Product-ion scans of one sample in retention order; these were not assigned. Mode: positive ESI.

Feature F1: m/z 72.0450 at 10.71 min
53.0393,"3"
54.0346,"2"
55.0185,"14"
55.0549,"100"
56.0502,"7"
57.0579,"41"
70.0657,"4"
72.0449,"32"

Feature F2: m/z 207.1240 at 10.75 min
56.0502,"9"
68.0499,"11"
70.0657,"11"
73.0653,"49"
81.0452,"10"
83.0608,"50"
95.0604,"12"
97.0763,"10"
111.0918,"14"
112.0869,"11"
115.9641,"31"
124.0867,"69"
137.0814,"44"
148.0869,"65"
164.1170,"9"
165.0763,"12"
165.1129,"100"
166.0971,"24"
179.0926,"10"
190.0969,"9"
190.1338,"11"
207.1219,"56"

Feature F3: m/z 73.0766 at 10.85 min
56.0502,"73"
73.0765,"100"

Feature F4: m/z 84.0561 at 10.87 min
56.0502,"61"
57.0535,"100"
67.0297,"4"
67.0548,"5"
71.0689,"2"
84.0562,"83"

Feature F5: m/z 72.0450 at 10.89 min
53.0393,"5"
54.0345,"3"
55.0185,"19"
55.0549,"100"
56.0501,"8"
57.0580,"41"
70.0657,"4"
72.0449,"40"

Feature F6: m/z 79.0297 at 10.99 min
52.0189,"100"
66.0344,"3"
79.0296,"13"

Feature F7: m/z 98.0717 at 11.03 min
54.0346,"4"
55.0550,"1"
56.0502,"7"
57.0454,"11"
57.0535,"3"
70.0657,"2"
71.0609,"5"
71.0690,"2"
81.0452,"15"
81.0702,"1"
83.0564,"1"
98.0717,"100"

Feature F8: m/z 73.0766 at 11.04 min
56.0502,"75"
73.0765,"100"

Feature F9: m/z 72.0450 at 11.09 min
53.0392,"3"
54.0345,"2"
55.0186,"25"
55.0549,"100"
56.0501,"8"
57.0580,"43"
70.0656,"5"
72.0449,"45"

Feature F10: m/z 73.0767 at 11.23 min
56.0502,"68"
70.9291,"4"
73.0765,"100"

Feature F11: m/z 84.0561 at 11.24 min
56.0502,"59"
57.0535,"100"
67.0297,"8"
67.0548,"5"
84.0562,"98"

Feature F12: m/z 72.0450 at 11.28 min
53.0393,"5"
54.0345,"3"
55.0185,"25"
55.0549,"100"
56.0501,"8"
57.0580,"41"
70.0656,"5"
72.0449,"43"

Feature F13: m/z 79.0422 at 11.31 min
52.0189,"100"
79.0421,"13"

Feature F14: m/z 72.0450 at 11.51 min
53.0393,"4"
54.0347,"2"
55.0186,"23"
55.0549,"100"
56.0502,"8"
57.0580,"39"
70.0657,"6"
72.0449,"36"

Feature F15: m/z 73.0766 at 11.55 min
56.0502,"75"
73.0765,"100"

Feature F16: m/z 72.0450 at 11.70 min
53.0393,"5"
54.0345,"3"
55.0186,"29"
55.0549,"100"
56.0502,"7"
57.0580,"46"
70.0657,"6"
72.0449,"43"

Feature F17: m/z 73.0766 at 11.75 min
56.0502,"87"
58.0613,"2"
73.0765,"100"

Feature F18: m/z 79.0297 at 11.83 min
52.0189,"100"
66.0344,"3"
79.0295,"15"

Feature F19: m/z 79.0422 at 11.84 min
52.0189,"100"
66.0345,"3"
79.0422,"15"

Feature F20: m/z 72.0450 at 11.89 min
53.0393,"5"
54.0345,"3"
55.0186,"28"
55.0549,"100"
56.0502,"8"
57.0580,"45"
70.0657,"6"
72.0450,"41"

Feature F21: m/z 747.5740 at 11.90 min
70.9545,"8"
85.0766,"4"
102.9441,"2"
411.1948,"3"
523.3210,"12"
635.4460,"12"
695.2567,"2"
747.5719,"100"

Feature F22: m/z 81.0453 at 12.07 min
54.0345,"100"
81.0452,"56"

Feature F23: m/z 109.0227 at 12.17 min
70.9422,"5"
71.0696,"2"
71.9408,"5"
74.9980,"7"
77.0015,"13"
86.0068,"100"
88.9530,"2"
95.0120,"11"
98.0137,"18"
109.0226,"6"

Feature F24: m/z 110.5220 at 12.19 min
72.9376,"7"
77.9992,"14"
87.0044,"100"
88.0045,"16"
90.9480,"3"
96.0096,"9"
97.0098,"8"
99.0138,"3"

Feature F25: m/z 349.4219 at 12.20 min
56.9656,"7"
84.9601,"97"
102.9704,"12"
158.9276,"43"
174.8995,"11"
176.9383,"37"
186.9228,"11"
192.9101,"16"
199.9542,"8"
204.9328,"20"
206.9280,"9"
214.9169,"25"
220.9051,"8"
224.9390,"8"
232.9278,"100"
248.9003,"29"
250.9380,"42"
255.9435,"31"
266.9114,"14"
271.9164,"12"
273.9550,"14"
336.8851,"9"

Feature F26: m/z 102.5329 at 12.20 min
56.9655,"100"
70.0131,"8"
79.0184,"43"
88.0236,"13"

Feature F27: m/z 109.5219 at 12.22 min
72.9375,"5"
77.9992,"12"
86.0068,"4"
87.0044,"100"
90.9482,"2"
96.0096,"10"

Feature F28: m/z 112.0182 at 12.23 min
56.9655,"2"
70.9424,"7"
79.9968,"2"
88.0046,"3"
89.0023,"100"
98.0076,"54"
107.0128,"3"
112.0181,"5"

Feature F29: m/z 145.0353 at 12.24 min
60.9871,"2"
62.9297,"45"
78.9975,"3"
97.0079,"4"
103.9558,"14"
121.9662,"100"
122.0193,"38"
145.0352,"6"

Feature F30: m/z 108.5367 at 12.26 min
70.9422,"6"
77.0016,"15"
86.0068,"100"
88.9528,"3"
95.0120,"13"

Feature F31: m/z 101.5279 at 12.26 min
56.9655,"100"
70.0131,"21"
79.0183,"52"
88.0235,"13"

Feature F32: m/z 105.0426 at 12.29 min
60.0813,"4"
60.9583,"100"
70.0086,"3"
79.0136,"5"
79.0549,"3"
81.0149,"8"
90.0198,"4"
93.0245,"6"
105.0446,"5"

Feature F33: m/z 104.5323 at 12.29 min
58.0658,"3"
60.0815,"3"
60.9584,"100"
72.0096,"10"
81.0148,"35"
90.0200,"17"
97.0079,"4"

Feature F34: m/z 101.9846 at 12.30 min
56.9655,"100"
70.0131,"14"
79.0184,"48"
88.0236,"21"

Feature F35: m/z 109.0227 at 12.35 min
56.9654,"4"
67.0548,"4"
70.9424,"5"
71.9408,"4"
74.9981,"6"
77.0016,"12"
86.0068,"100"
88.9530,"2"
95.0121,"12"
98.0138,"14"
109.0227,"4"

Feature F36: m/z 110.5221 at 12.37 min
56.9655,"6"
60.0451,"3"
72.9376,"7"
77.9992,"13"
79.0184,"2"
87.0044,"100"
88.0046,"22"
88.0235,"5"
90.9480,"4"
96.0096,"11"
97.0098,"13"
99.0140,"3"

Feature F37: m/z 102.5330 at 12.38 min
56.9655,"100"
70.0131,"14"
79.0184,"39"
88.0236,"15"

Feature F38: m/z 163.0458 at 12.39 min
80.9455,"6"
84.9601,"6"
116.9663,"10"
122.0192,"7"
138.0341,"7"
139.9820,"18"
140.0297,"100"
163.0456,"54"

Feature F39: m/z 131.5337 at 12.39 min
60.9872,"3"
78.9975,"6"
80.9931,"5"
86.0968,"11"
97.0079,"14"
99.0035,"54"
104.0087,"4"
122.0193,"100"

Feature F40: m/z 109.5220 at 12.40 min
72.9375,"4"
77.9993,"13"
86.0066,"4"
87.0044,"100"
90.9482,"2"
96.0097,"11"

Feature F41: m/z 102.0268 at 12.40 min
56.9655,"100"
70.0131,"12"
79.0184,"53"
88.0235,"28"

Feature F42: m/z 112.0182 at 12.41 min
56.9654,"12"
61.0404,"3"
68.0081,"9"
70.9424,"12"
77.0132,"24"
79.9970,"4"
86.0186,"9"
88.0045,"3"
89.0023,"100"
97.0102,"2"
98.0076,"72"
101.0112,"2"
107.0130,"4"
112.0180,"3"

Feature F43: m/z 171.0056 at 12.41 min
60.9583,"4"
72.0450,"4"
78.9975,"4"
88.9530,"100"
89.0713,"4"
97.0079,"14"
106.9634,"19"
120.0237,"7"
124.9738,"5"
129.9791,"6"
130.0079,"9"
147.9895,"6"
148.0182,"8"

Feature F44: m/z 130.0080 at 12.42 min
60.9584,"3"
60.9871,"4"
74.0240,"3"
78.9975,"18"
84.0448,"8"
84.0810,"2"
88.9529,"27"
97.0079,"100"
102.0133,"4"
106.9633,"4"
120.0236,"34"
130.0078,"4"

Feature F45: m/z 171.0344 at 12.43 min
60.9583,"4"
72.0449,"5"
78.9975,"4"
88.9530,"100"
89.0713,"4"
97.0079,"16"
106.9634,"18"
120.0237,"7"
124.9739,"6"
129.9792,"7"
130.0079,"10"
147.9896,"6"
148.0183,"9"

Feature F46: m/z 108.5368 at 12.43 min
56.9655,"9"
67.0549,"8"
70.9424,"6"
77.0015,"12"
81.0702,"4"
86.0068,"100"
88.9525,"4"
95.0120,"17"

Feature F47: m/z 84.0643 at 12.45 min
56.0502,"100"
57.0707,"3"
67.0547,"3"
69.0576,"3"

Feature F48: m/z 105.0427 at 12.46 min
56.9654,"6"
60.9583,"100"
79.0546,"7"
81.0147,"27"
105.0449,"16"

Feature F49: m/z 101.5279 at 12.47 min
56.9655,"100"
70.0131,"21"
79.0183,"53"
88.0235,"13"

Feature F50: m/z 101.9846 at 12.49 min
56.9655,"100"
70.0131,"16"
79.0184,"49"
88.0235,"23"

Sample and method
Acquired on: Q Exactive Plus
This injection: state: OK; extract: methanol/dichloromethane/ethyl acetate/acetonitrile 1:1:1:1; material: backyard soil; method: C18 reverse phase, positive mode, Q Exactive Plus; setting: city: Newalla
Title: Universtiy of Oklahoma USA soils 2019
Keywords: soil, citizen science
